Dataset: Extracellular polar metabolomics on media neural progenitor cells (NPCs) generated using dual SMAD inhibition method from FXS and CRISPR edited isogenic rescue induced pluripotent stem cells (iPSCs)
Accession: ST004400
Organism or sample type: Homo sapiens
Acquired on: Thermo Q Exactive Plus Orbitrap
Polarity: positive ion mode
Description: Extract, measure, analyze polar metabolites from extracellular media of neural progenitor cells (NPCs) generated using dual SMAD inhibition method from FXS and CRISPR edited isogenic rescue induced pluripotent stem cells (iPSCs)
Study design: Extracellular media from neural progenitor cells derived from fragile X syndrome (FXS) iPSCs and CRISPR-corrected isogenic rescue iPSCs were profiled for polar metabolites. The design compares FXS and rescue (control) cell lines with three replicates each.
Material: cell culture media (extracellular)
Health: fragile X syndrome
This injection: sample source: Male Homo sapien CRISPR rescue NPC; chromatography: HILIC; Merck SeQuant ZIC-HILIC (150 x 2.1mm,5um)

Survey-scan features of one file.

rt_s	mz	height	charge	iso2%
797	105.102	9.8e6	-	-
797	112.087	2.8e6	1	-
799	125.071	1.2e6	-	-
799	70.066	7.3e5	-	-
800	126.055	2.8e6	-	-
800	104.071	7.8e5	1	-
800	127.087	5.6e5	-	-
801	105.102	1.0e7	-	-
807	74.097	8.8e6	-	-
809	88.076	1.2e7	-	-
809	90.092	1.1e6	-	-
813	127.087	6.0e5	-	-
817	115.123	8.1e5	-	-
819	125.071	1.1e6	-	-
823	90.092	1.1e6	-	-
823	104.071	8.5e5	-	-
827	115.123	7.6e5	-	-
829	104.071	8.0e5	1	-
842	90.092	1.5e6	-	-
846	105.102	1.1e7	-	-
846	104.071	8.8e5	-	-
847	127.087	6.2e5	1	-
862	140.118	5.4e5	-	-
866	125.071	1.2e6	-	-
871	105.102	1.0e7	-	-
871	89.079	5.9e5	-	-
872	90.092	1.2e6	-	-
876	90.092	1.0e6	-	-
876	95.061	8.1e5	-	-
879	88.076	1.1e7	-	-
889	104.071	8.6e5	-	-
892	127.087	6.3e5	-	-
895	105.102	9.7e6	-	-
899	104.071	9.1e5	-	-
908	88.076	1.1e7	-	-
909	74.097	8.9e6	-	-
911	105.102	9.5e6	-	-
915	90.092	1.1e6	-	-
917	144.982	1.9e6	-	-
917	146.980	8.8e5	-	-
